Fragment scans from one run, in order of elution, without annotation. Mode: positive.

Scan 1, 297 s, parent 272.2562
256.2589;9
255.2583;13
255.1581;13
254.2981;19
254.2477;100
253.2253;7
249.1083;8
237.1828;26
236.2415;30
230.1372;13
197.1242;14
183.0655;16
111.0796;10
106.0884;15

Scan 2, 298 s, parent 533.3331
531.3262;100
531.2369;48
516.3254;52
515.3232;70
503.2850;40
500.3575;45
497.3140;58
373.2300;55
369.2230;40
355.2191;54
345.2246;71
184.0740;50
175.0999;40
141.0892;42

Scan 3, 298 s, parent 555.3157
555.3129;100
347.2469;20
316.0396;19
313.1869;17
271.1198;18
253.1720;20
245.1381;17
237.0751;17
221.1526;19
186.1151;24
183.0955;20
153.0884;35
144.1121;19
95.0867;19

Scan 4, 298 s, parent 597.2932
597.2875;100
595.3392;21
423.1891;7
349.1312;8
315.1585;7
247.2092;8
237.1083;7
233.0944;8
209.0809;7
189.1142;11
153.0899;7
125.0553;7
123.0395;7
119.0831;7

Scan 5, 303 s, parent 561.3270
559.3170;34
559.2870;31
544.3177;64
543.3054;69
525.3078;90
401.2430;30
387.2427;33
373.2226;76
355.2115;69
259.1663;30
245.1398;100
227.1304;69
213.1203;53
171.1082;52

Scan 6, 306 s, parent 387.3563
387.3550;92
269.2638;22
268.2641;100
268.1265;13
267.1251;38
249.1092;37
245.1312;7
163.0788;6
137.0568;5
131.0672;12
119.0493;41
113.0580;10
105.0718;7
95.0474;7

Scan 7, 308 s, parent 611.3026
611.3111;100
609.3282;10
461.3402;3
437.2266;12
424.1971;4
423.1931;14
281.0691;3
263.1612;4
211.0937;5
209.1179;7
197.0777;4
173.1349;3
155.1223;3
97.0302;4

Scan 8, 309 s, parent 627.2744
627.2699;100
625.3681;22
625.3185;26
624.0217;29
457.1768;43
453.1849;38
440.1733;37
388.2195;21
345.2594;24
293.9092;23
283.1389;25
223.1000;21
211.0506;26
141.0595;24

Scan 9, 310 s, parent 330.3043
313.2825;28
313.1900;14
312.2900;43
295.2742;30
294.2801;100
292.2617;29
278.2593;14
265.2481;15
264.2705;18
228.2292;14
168.1122;15
111.0798;13
92.0100;13
83.0475;29

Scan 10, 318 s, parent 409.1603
409.1606;100
407.2403;9
393.2021;6
391.1457;6
373.1518;8
347.1266;7
312.1905;8
285.1295;7
279.1534;6
273.2491;10
256.1669;6
237.9408;9
191.1404;9
109.0646;6

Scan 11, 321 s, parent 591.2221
591.2218;28
327.1597;40
325.1469;7
249.0568;13
247.0580;100
227.1218;7
205.0498;24
204.1083;12
203.1046;28
202.1716;7
189.0926;31
175.0748;25
139.0745;16
137.0594;74

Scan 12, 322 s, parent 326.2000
309.0514;38
307.2273;81
291.1979;86
285.3526;62
261.1381;62
190.1223;66
183.1792;62
175.0744;94
144.0314;100
141.1213;88
127.1153;92
109.1047;92
101.0561;97
83.0839;62

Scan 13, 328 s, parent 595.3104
595.3090;100
593.3272;14
521.2203;12
415.2363;17
408.2132;19
337.2717;12
265.1449;16
231.1389;13
229.1438;11
224.1001;14
217.1613;14
171.1160;19
133.0208;14
108.0544;16

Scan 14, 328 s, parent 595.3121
595.3071;100
593.3718;14
593.3214;6
411.2014;8
407.2034;18
399.2264;6
337.2777;6
327.1356;6
279.1978;6
233.1122;6
211.0948;6
201.0919;6
191.1495;6
155.1032;7

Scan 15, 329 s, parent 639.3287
639.3344;100
637.3453;12
637.3006;8
477.3176;8
464.2762;8
411.2258;8
379.1451;8
333.2451;8
311.2365;8
299.1476;8
227.1210;12
191.1053;9
163.1111;11
135.1020;9

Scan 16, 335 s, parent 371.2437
371.2414;100
369.3080;17
369.2722;12
369.1890;11
355.9445;25
352.2458;18
351.2340;27
297.1229;17
287.0720;15
278.2231;18
228.1202;17
207.0071;14
188.1159;31
109.1003;24

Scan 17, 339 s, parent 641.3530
624.3376;53
623.3618;100
453.2502;67
416.2276;26
415.2373;34
398.2282;34
397.2218;61
304.2931;21
245.1430;29
228.1345;43
227.1245;92
209.1104;31
189.1156;38
171.1027;22

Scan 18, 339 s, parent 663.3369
663.3334;100
661.3775;10
660.3603;4
625.2664;5
543.3439;4
477.2450;4
475.2242;6
439.2797;3
335.1812;3
250.1140;6
249.1074;11
133.0880;4
125.0962;4
95.0896;3

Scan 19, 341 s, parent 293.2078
293.2089;100
291.1943;10
286.8476;2
277.2186;5
275.2129;5
275.1590;5
251.1391;5
215.1389;6
178.1270;8
177.1272;6
163.0760;6
149.0890;5
109.0650;7

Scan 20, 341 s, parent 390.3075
349.1646;8
263.1994;11
263.0665;9
245.0735;11
241.2301;10
240.2301;100
219.1144;10
217.0767;12
215.1086;9
213.2080;12
212.1980;12
189.1070;8
141.1187;10
95.0868;16

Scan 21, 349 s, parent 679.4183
679.4168;100
677.4130;10
677.3707;12
638.3627;4
491.3147;12
491.2214;4
490.3304;4
387.2534;4
263.0834;6
209.1216;4
202.0165;5
189.0901;4
161.1138;4
117.0958;4

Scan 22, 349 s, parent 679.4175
679.4187;100
677.3660;11
615.3897;4
492.3239;5
491.3134;16
477.3021;6
467.2375;6
462.2612;5
439.2736;4
365.1935;4
347.0196;5
321.1443;4
250.1718;5
125.0993;4

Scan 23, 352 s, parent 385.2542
385.2560;100
369.1658;6
367.2849;9
261.1854;9
256.9710;6
239.0215;5
231.0522;5
215.1320;6
175.1366;7
137.0560;6
135.0794;6
111.1150;6
105.0687;6
93.0729;7

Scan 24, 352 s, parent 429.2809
429.2822;100
427.3005;9
393.2813;9
387.2019;10
358.1056;17
327.0739;9
286.1242;12
259.1770;10
238.1094;14
173.0753;9
148.1190;8
133.1001;12
97.0981;10
93.0704;12

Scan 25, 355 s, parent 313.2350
313.2336;100
296.2373;6
279.2241;10
278.1546;7
265.1588;7
261.1046;7
209.1541;7
153.0921;6
141.1249;6
137.0582;5
135.1155;6
125.0939;8
121.0996;6
119.0918;6

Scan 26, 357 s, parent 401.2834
401.2892;100
399.1797;22
362.0463;9
345.2160;8
341.2115;8
296.2892;16
286.0453;9
277.0002;9
245.0739;10
179.1029;13
175.1096;10
169.0938;10
127.1133;9
97.0662;7

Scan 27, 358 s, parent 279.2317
279.2342;100
261.2237;7
244.1705;10
210.1626;7
201.1554;7
195.1346;7
178.1349;7
177.1237;9
173.0555;12
167.1413;10
137.1287;8
124.1179;8
123.1170;22
95.0883;26

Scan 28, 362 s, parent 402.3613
402.3580;100
359.2339;2
320.2972;3
284.2660;12
283.2625;61
269.1557;2
85.0409;2

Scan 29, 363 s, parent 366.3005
366.3051;89
349.2318;22
347.1846;25
345.2175;26
336.9165;26
309.1403;28
269.1780;20
253.2871;26
221.1494;28
197.0489;23
164.8757;26
106.0859;100
95.0837;22
88.0805;30

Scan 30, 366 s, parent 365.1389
365.1369;100
350.2674;11
345.2211;10
315.1130;8
305.2477;14
305.0979;9
233.0250;10
232.1282;17
226.0550;17
211.1533;16
195.1134;24
151.0789;18
121.1012;19
114.0607;14

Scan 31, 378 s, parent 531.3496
531.3519;100
529.3505;13
513.3456;14
387.2238;8
372.2368;7
371.2403;21
369.2271;9
343.2473;18
291.1923;6
245.1315;9
241.1885;5
227.1243;11
147.1167;7
127.0756;6

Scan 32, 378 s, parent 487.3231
487.3210;100
485.3209;16
455.2965;10
355.2428;8
344.2341;9
343.2309;11
309.2315;9
307.1245;9
251.1682;10
233.1706;12
201.1331;10
199.1444;8
177.0840;9
162.1040;10

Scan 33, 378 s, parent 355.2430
355.2445;100
353.3574;11
353.1945;10
349.3037;11
332.3069;10
331.3058;21
313.2859;8
310.3223;8
293.2126;7
289.0902;13
260.1619;8
173.1300;8
129.0553;8
101.0400;8

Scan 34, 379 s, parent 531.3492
531.3535;100
529.3408;34
514.3384;14
513.3468;41
387.2365;39
385.1920;8
371.2485;46
369.2349;26
360.2771;8
343.2481;37
245.1342;10
227.1271;25
189.1138;30
111.0870;9

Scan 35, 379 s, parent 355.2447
355.2489;100
339.2125;23
332.2977;16
331.3063;23
283.1401;15
279.2305;14
261.0739;15
198.1341;17
177.1589;12
145.0986;13
141.0172;19
139.1403;13
131.0852;15
101.0464;13

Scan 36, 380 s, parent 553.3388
553.3334;100
551.3186;12
545.9924;10
539.3136;13
516.3696;10
485.3340;10
447.3253;11
393.2288;11
301.1615;10
279.2355;14
194.0399;10
185.1035;10
172.1003;11
172.0692;9

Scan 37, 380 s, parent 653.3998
653.4028;100
651.3881;5
637.2950;4
465.2950;12
447.2914;4
396.2710;4
374.9891;4
355.2582;4
329.2433;4
251.1204;4
184.0723;39
177.1111;5
123.0412;5
107.0834;4

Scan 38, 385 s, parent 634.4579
634.4509;100
631.3710;36
618.4266;28
439.3214;27
391.2906;41
292.2249;27
289.1680;28
227.1259;40
187.1469;50
185.1105;31
177.1106;58
133.0859;38
107.0864;28
95.0889;31

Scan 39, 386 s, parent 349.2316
347.2161;31
347.1665;62
331.2162;100
315.2390;47
291.2063;47
288.2343;54
272.1519;90
249.1584;26
249.0739;51
248.0958;55
211.2639;42
210.8191;23
151.0978;82
97.1000;77

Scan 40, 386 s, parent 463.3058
463.3001;100
461.2896;5
376.3277;5
313.1969;6
303.2148;5
292.1913;6
285.0930;5
227.9742;9
225.1595;6
205.1019;5
193.1235;6
161.1322;7
152.1143;6
111.1157;5

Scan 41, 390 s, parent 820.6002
820.5916;100
803.5552;9
526.2771;8
419.1945;7
401.1412;7
376.2483;7
309.2090;9
275.1982;7
235.2033;7
179.1407;8
178.1141;7
177.1098;15
133.0850;34
89.0615;11

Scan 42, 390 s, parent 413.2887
413.2833;100
397.2968;25
324.2675;14
321.1139;12
271.1435;15
265.1631;17
261.0395;13
243.0277;12
222.1613;19
184.0648;15
183.0798;12
169.0884;17
123.1160;21
112.0808;20

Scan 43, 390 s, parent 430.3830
430.3863;70
347.1552;11
327.3128;7
313.3151;10
312.2964;16
311.2952;100
291.1560;9
233.0876;8
202.1603;9
156.0916;7
145.0997;8
136.9191;7
135.0762;8
101.0597;12

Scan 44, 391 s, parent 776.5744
776.5695;100
760.5476;9
759.5464;9
693.9801;10
659.3221;8
475.2381;8
395.1661;8
333.1295;8
310.1943;7
283.2618;22
275.1289;9
223.1518;9
190.0567;8
133.0867;14

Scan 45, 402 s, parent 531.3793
531.3820;100
529.3436;16
469.3289;10
452.3365;12
451.3184;6
419.2970;10
346.2445;6
331.2123;7
299.2355;6
201.1568;7
187.1470;13
175.1485;8
139.0771;7
133.0852;10

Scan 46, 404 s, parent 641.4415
641.4476;90
624.4313;69
623.4267;100
455.3481;23
454.3400;22
453.3299;62
436.3293;25
435.3287;62
417.3127;29
283.2622;48
257.1497;29
213.1268;23
137.1337;52
95.0845;28

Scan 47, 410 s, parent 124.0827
124.1769;3
124.0856;100
124.0360;12

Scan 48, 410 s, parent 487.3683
487.3619;100
469.3489;4
401.0758;4
392.3403;6
391.3431;10
260.1350;4
256.2342;4
215.1359;4
207.1730;4
195.1223;6
159.1184;4
155.0713;4
147.0862;4
95.0870;4

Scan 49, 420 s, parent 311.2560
311.2549;100
309.1560;2
308.8150;2
303.1780;2
295.1595;2
294.2113;2
269.1357;2
267.2641;2
252.2357;2
242.2091;2
202.1685;2
195.1739;3
121.1001;2
117.0894;2

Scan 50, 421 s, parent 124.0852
124.0880;100
86.0587;8

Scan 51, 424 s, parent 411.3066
411.3053;100
409.2903;8
394.3592;10
393.2546;15
392.2911;7
317.3018;26
283.2617;8
269.1417;6
247.2524;10
209.1066;8
197.1609;9
177.0748;10
169.0883;13
131.0802;11

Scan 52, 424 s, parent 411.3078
411.3058;100
396.3801;13
353.2804;14
317.2975;16
293.2133;14
287.0990;22
248.1785;15
229.1612;15
209.1438;27
205.1923;14
189.0147;15
171.1150;29
133.0625;15
117.0651;16

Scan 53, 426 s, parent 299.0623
299.0602;100
283.0254;13
281.2413;6
281.0540;6
275.2547;5
268.9946;6
268.0017;11
266.9934;7
265.0040;6
257.2523;11
256.2634;12
248.9908;10
151.1159;4
137.1355;6

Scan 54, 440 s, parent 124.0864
124.0863;100
124.0377;16

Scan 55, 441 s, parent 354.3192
354.3190;100
336.3235;8
332.3002;23
331.3003;81
315.2895;5
314.2835;6
313.2891;17
295.2794;5
237.1147;5
235.2399;8
167.1298;5
152.1138;5
147.0831;8
99.0815;8

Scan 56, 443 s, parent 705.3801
705.3818;100
703.4282;10
626.4857;7
586.4322;7
585.4460;10
580.9897;6
351.2169;7
311.2906;6
195.1474;6
178.1119;6
133.0860;6
102.1003;6
99.0473;7
95.0864;8

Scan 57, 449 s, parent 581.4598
581.4562;100
579.3902;38
578.3778;13
371.2326;19
299.2960;21
294.1837;13
283.2611;82
247.2054;13
239.2325;27
227.1771;12
221.1349;15
216.1090;14
177.1120;36
133.0829;38

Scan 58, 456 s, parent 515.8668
513.3843;59
507.8622;68
481.2806;87
453.3529;78
355.3213;62
313.3110;61
313.1455;61
232.1348;61
227.1315;83
225.2604;94
217.1108;57
177.1123;100
133.0854;87
89.0619;66

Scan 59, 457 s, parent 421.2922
421.2958;51
406.3577;22
405.3560;100
384.3346;7
361.3307;32
317.0955;6
299.2897;11
265.2489;8
225.1655;6
221.0455;7
195.1230;11
172.1204;6
151.0948;7
141.1264;6

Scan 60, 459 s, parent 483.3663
483.3730;100
481.3507;26
465.3657;9
408.3615;8
337.2292;8
245.1411;7
227.1258;8
217.1399;8
189.1113;34
169.1224;7
169.0842;9
129.0545;7
125.0994;9
95.0864;13

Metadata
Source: Homo sapiens
Acquired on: maXis
Preparation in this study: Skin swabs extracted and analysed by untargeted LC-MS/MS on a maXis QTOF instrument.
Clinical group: healthy
Material: skin swab
Study: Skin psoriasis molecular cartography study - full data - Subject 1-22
